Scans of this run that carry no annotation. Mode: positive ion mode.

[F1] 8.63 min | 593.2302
149.0992  14
155.0092  13
226.9581  14
227.2039  13
232.1398  13
381.1893  13
386.1878  31
404.1803  13
441.2742  13
446.2324  15
451.3198  14
460.2224  17
461.2325  22
473.2378  13
481.2788  13
508.3020  97
509.3021  45
510.3213  16
511.3229  18
533.2529  100
533.3346  19
534.2583  47
536.3531  13
561.2772  14
563.8979  14
575.4802  13
590.2257  19
591.2307  17

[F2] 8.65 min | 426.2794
91.0521  4
95.0807  3
133.1005  3
135.1164  4
137.1317  4
161.1308  17
162.1333  4
163.1456  5
179.1421  12
196.1694  69
197.1714  11
198.1711  4
203.1779  4
218.9811  3
228.1968  9
288.9151  3
312.2083  4
313.2044  5
325.2492  3
351.2842  9
385.1765  5
392.2281  3
394.2280  4
394.2862  100
394.3514  3
395.2907  36
396.2847  37
397.2887  9

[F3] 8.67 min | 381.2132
89.8883  27
111.1236  30
139.1122  27
185.0946  26
192.1798  27
211.2369  25
221.1476  32
221.1950  26
227.0838  26
233.9559  28
235.1484  39
249.1620  29
253.1570  30
298.1366  28
301.2019  72
313.2102  100
314.2174  38
315.2253  28
321.2948  26
322.6800  27
325.1652  27
331.2105  46
361.2850  78
362.2876  53
378.2498  32
379.1248  27
379.1965  51
379.2545  32

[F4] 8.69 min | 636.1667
192.1083  3
226.9553  4
289.1432  3
294.9438  3
307.1673  3
307.1987  4
317.2282  4
366.2508  3
380.2884  4
383.2078  4
397.2266  4
424.2145  4
433.2364  3
447.3133  3
463.2598  4
464.2732  10
465.2850  4
493.2245  3
507.4746  3
508.3019  100
509.3040  47
510.3022  10
515.2988  3
544.4053  3
593.8671  4
633.4398  7
634.4059  5
634.4328  7

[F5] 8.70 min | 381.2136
139.1546  34
156.1334  28
157.0998  28
194.1073  37
201.1217  30
208.1429  30
209.1315  32
211.1446  27
249.1591  45
262.1631  34
262.2920  30
263.2370  28
278.2026  34
285.2455  28
313.2112  100
314.2233  34
315.2186  41
327.2570  32
341.1543  28
341.2425  39
359.2254  32
361.2155  33
361.2916  76
362.2870  47
363.2982  28
378.1845  32
378.3586  39
379.1408  32

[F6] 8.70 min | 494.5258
145.1008  42
148.1145  35
226.9544  42
242.2885  53
267.1314  35
271.3199  45
284.1477  50
285.1480  35
288.9233  51
296.1512  35
303.0144  39
304.1584  40
312.1423  34
313.2167  40
316.1943  37
336.8098  37
338.1658  35
346.6889  39
354.1489  37
362.1690  47
407.2582  56
428.3182  38
450.2637  33
452.2925  41
453.1815  35
491.3611  35
492.3059  100
492.7916  40

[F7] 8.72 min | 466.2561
68.8850  7
150.0434  7
179.1022  6
181.0994  6
212.0650  11
217.1628  7
253.2016  8
283.1793  7
284.1493  7
288.9335  6
293.1731  6
344.0969  7
392.7110  7
401.3733  6
409.3488  8
410.8033  6
414.2927  6
419.2543  7
425.3300  6
445.2118  8
445.3653  8
446.3685  8
448.1933  7
463.2652  10
463.2989  8
463.3367  8
463.7793  6
464.2796  100

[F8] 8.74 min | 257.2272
89.0631  52
97.0622  35
103.0740  100
107.0891  35
109.1007  43
117.0897  46
117.1342  37
121.1014  44
125.0950  39
126.1003  41
127.0180  35
135.1146  70
137.0945  33
139.1115  75
149.1314  92
159.1351  97
163.1447  42
165.1656  35
168.1425  36
173.1544  35
187.1693  49
188.1906  37
201.1871  48
215.2036  38
219.2088  56
231.1104  37
233.2051  34
237.2280  35

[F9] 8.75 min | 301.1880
89.0622  11
110.1026  7
115.0761  9
135.1192  8
147.1169  7
152.1491  7
155.1629  6
159.1109  7
181.9894  7
225.1722  7
232.9682  6
239.2419  8
240.2378  23
241.2428  7
246.1752  8
255.2954  8
257.2459  33
258.2495  100
258.9836  7
259.2562  22
260.2604  7
275.2565  10
276.1787  8
276.2658  10
281.1473  9
285.2200  8
299.2752  7
299.3059  8

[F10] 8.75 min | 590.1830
124.8944  3
150.1263  5
191.0619  3
207.1108  6
277.1351  3
292.1689  3
294.0799  3
294.8857  4
295.1990  9
313.2117  4
358.1570  6
359.1643  4
386.1959  5
396.2245  3
423.4977  3
439.3330  3
462.2629  4
464.2807  7
480.2567  4
499.9682  3
508.3027  100
509.3058  20
510.3134  13
521.3897  7
543.3336  3
551.4355  4
588.2338  8
588.3859  4

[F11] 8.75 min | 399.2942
149.0979  13
160.0232  9
162.9683  25
173.0964  100
174.0986  10
174.9822  9
175.1111  21
187.1120  14
188.1161  9
191.1067  73
192.1102  13
200.1325  10
201.1280  21
213.1260  11
215.1387  12
216.1495  13
226.1346  14
229.1600  18
241.1556  14
261.1011  11
269.1873  9
316.1751  11
325.2178  13
333.1771  10
381.3143  77
382.3231  17
397.2263  12
397.2992  12

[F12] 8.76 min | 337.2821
96.9956  48
169.1243  55
191.1801  47
201.1810  47
210.9972  47
235.0897  61
239.2380  47
276.2283  68
277.7183  67
283.1023  51
283.1291  46
283.1626  56
285.2220  46
294.2379  74
294.7425  56
295.1910  73
297.3189  51
303.2430  47
305.7393  47
312.2443  52
313.2038  62
313.2436  46
331.2129  100
334.3678  53
335.1686  86
335.2183  72
335.2581  83
335.2902  72

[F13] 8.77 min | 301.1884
97.0997  7
98.0722  6
103.0738  6
104.0890  5
107.0836  5
109.0984  12
123.1173  4
125.1394  6
146.1210  5
150.9780  4
173.1531  4
219.1932  5
220.2136  5
232.9951  5
235.8709  5
238.0730  5
239.2362  11
240.2380  22
257.2462  52
258.2502  100
258.2935  5
259.2537  19
260.2619  5
276.2596  12
277.2653  7
283.1809  5
299.1175  6
299.2368  5

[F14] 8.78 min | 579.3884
96.9327  3
150.0309  4
161.0363  4
189.0893  4
207.1019  3
217.1976  3
250.0784  3
301.2101  100
302.2153  17
313.1022  3
319.1833  3
339.1722  4
360.2135  4
397.3013  3
407.2415  4
436.3205  3
447.2376  6
496.3330  4
508.3004  6
509.3131  5
510.3484  4
534.6625  3
537.4310  4
575.6703  4
576.3278  6
577.2736  4
577.2878  5
577.3449  11

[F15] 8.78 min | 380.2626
139.0723  25
144.0992  24
147.1232  21
157.1042  37
171.0858  20
178.1207  27
199.1339  25
264.2447  20
267.0627  22
277.1743  25
295.1915  34
295.2440  22
296.1928  55
297.2142  21
301.2156  22
306.2747  25
313.2002  46
314.2095  22
315.1051  21
321.1449  21
331.2115  100
337.3051  86
338.2494  29
338.3077  24
360.2613  36
361.3056  36
378.2713  49
378.3057  26

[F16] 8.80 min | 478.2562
149.0602  28
203.1298  24
207.0418  26
207.0962  35
225.0764  62
242.2820  28
252.9639  24
253.1000  24
305.3772  25
356.3066  31
374.3324  27
375.3224  24
392.2808  27
393.2429  26
397.2650  34
413.1652  31
431.2725  25
434.3120  52
435.3305  45
436.3155  42
437.3347  100
438.3462  38
439.3366  24
440.3230  25
441.1734  24
455.3469  43
475.2433  24
476.2711  30

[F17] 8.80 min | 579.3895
109.1047  4
120.9962  3
122.0930  3
130.0562  3
134.0181  3
134.0619  3
150.0334  4
153.1297  3
157.0145  3
175.1012  3
196.0690  3
277.1082  3
289.1293  4
295.1963  3
301.2100  100
302.2129  17
321.1414  3
336.0962  4
342.2368  3
370.1636  3
436.2560  3
447.2316  4
508.3043  17
509.3089  6
558.3407  3
576.3300  5
577.3592  5
577.5338  3

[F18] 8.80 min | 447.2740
108.0887  44
167.0656  41
169.1008  41
174.0996  46
189.1058  50
203.1853  53
225.1272  44
258.2825  41
273.2204  46
276.2199  53
283.2693  54
294.2297  49
295.1928  100
296.2014  51
303.2361  96
313.1305  46
313.2047  91
332.2279  49
335.3176  46
381.3024  59
404.3305  55
413.3425  58
418.7406  42
426.3015  50
429.2976  79
444.2454  52
445.2379  43
445.3232  44

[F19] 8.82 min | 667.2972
135.0797  34
162.0631  21
196.0690  19
215.0596  19
252.0597  19
340.1404  19
355.1414  20
383.2191  24
389.2092  21
401.2970  21
411.2924  19
413.1693  22
427.3054  19
498.2252  19
500.2524  19
535.2644  24
550.3397  22
575.2644  22
593.3087  100
594.3144  28
595.3222  27
596.3279  27
608.2751  19
609.3047  20
621.8992  23
663.4761  25
664.4570  28
665.4160  51

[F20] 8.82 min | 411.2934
70.9679  24
123.1182  21
133.1076  27
137.1247  21
145.1018  22
149.1379  29
150.0871  25
158.0709  31
159.0781  21
159.1182  23
161.1349  25
172.1153  21
173.0966  100
175.1146  53
191.1055  84
211.1068  21
213.1323  22
231.1312  26
235.1473  20
252.1892  22
272.2018  21
289.2545  20
349.2716  26
371.1537  21
392.3321  21
393.3152  54
409.2899  24
409.3197  30

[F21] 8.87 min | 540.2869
156.9574  16
178.1183  48
190.0566  16
215.1269  14
219.1169  14
227.0721  17
231.0408  16
232.1278  16
234.1512  14
235.1476  14
240.1347  17
247.1657  16
256.9065  14
262.1413  94
263.1489  22
268.9621  15
273.0366  14
280.2007  13
284.1263  100
285.1307  13
315.0491  14
341.1726  17
347.0631  13
426.2783  13
483.3545  13
484.2735  17
500.3109  15
501.7538  14

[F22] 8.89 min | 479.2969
95.0887  10
151.0356  55
163.0502  8
164.0795  25
179.0674  100
180.0685  18
191.0680  8
195.0613  14
210.0419  8
252.1328  8
265.9623  8
289.2524  21
370.0457  8
375.2803  15
376.2887  10
395.1888  8
423.3179  10
434.8658  9
439.3237  16
441.2872  11
443.3166  14
445.3293  22
446.3315  12
448.2970  10
461.3315  15
476.7984  8
477.3269  18
477.3981  9

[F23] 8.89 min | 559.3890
167.0813  100
195.1206  87
207.0909  78
209.0454  81
245.9756  74
259.1503  93
266.1180  94
282.8816  93
297.1452  80
298.0651  81
298.1784  76
318.2002  78
352.8922  74
359.1842  85
366.4110  85
369.2539  85
379.1819  98
390.1801  85
442.3369  91
455.3234  81
471.2580  87
477.1938  94
479.1690  74
482.2881  94
493.3133  78
540.4069  81
555.7075  80
556.3502  98

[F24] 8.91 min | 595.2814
164.0757  13
263.0404  16
327.2227  21
336.1706  22
397.0962  13
421.2372  54
422.2427  45
423.2607  22
435.2590  19
465.2395  21
479.2408  59
480.2404  19
494.2642  35
507.2786  16
510.3064  18
522.3013  58
523.2981  32
524.2945  14
525.2881  13
526.2889  21
527.3330  17
534.2658  17
566.2821  15
567.2933  57
568.3002  36
592.3075  13
593.2739  100
593.4042  16

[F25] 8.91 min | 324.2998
97.0996  48
114.0881  34
156.1361  31
201.0345  35
219.2056  38
227.1994  44
243.0977  34
247.2504  29
265.2523  100
266.2447  38
277.0956  44
279.1362  30
279.2326  31
283.2635  31
286.2750  37
300.1779  30
301.6931  36
305.2597  34
307.1432  32
321.2064  30
322.2049  32
322.2449  31

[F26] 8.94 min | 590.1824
112.9899  6
235.1387  4
246.1563  4
261.1336  6
303.0633  4
306.2746  4
307.2827  4
309.1991  5
310.1738  4
327.2214  5
341.2613  4
358.1643  12
358.2046  6
389.2573  6
450.1545  5
451.1725  4
463.2610  8
464.2755  10
508.3035  100
509.3070  31
510.3104  15
521.2784  5
530.5270  4
550.2710  4
575.1088  5
587.3113  4
587.4034  7
588.4449  4

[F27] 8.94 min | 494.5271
131.0864  26
146.9209  30
171.9957  26
189.0543  36
215.8954  24
217.0986  23
239.1402  22
244.1350  25
254.2826  27
264.2002  30
268.1245  22
271.3300  24
289.1199  36
321.1743  23
327.2214  35
334.2372  27
344.1378  22
371.2563  25
426.2870  22
451.2063  22
451.3373  25
455.3618  34
456.3091  25
468.3687  25
485.8340  30
491.2810  26
492.2182  39
492.3047  100

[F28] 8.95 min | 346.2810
47.9192  42
105.0696  85
122.0970  49
139.1055  53
153.0193  49
263.0598  44
285.3063  35
298.1751  40
305.2448  100
306.2744  32
321.2084  61
327.1993  39
339.2248  31
340.2238  35
341.2245  47
344.1147  45
344.2412  35

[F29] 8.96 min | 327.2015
95.0868  51
122.1042  83
125.0969  54
138.9717  51
141.0008  66
144.1104  45
152.0608  44
153.1300  44
158.1287  57
163.1442  46
168.1425  45
188.9693  47
191.1747  85
199.0392  65
199.1628  45
219.2172  48
247.2441  44
247.3004  57
251.1228  47
266.2557  92
271.1758  65
284.2633  82
286.3018  53
287.1980  46
291.2923  65
325.2267  45
325.3093  100
325.3380  44

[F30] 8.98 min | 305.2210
119.0869  69
136.1180  45
137.1296  61
140.9749  45
149.1310  51
167.1534  48
175.1517  66
205.1543  45
212.2391  48
213.2403  51
247.1347  48
277.2182  51
289.1774  100
303.1060  66
303.1949  34
303.2364  57

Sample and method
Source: Cyanobacteria
Instrument: maXis
Preparation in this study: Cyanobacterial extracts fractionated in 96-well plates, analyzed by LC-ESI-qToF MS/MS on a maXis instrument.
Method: LC-ESI-qToF MS/MS, maXis
Data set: Cyanobacteria
Repository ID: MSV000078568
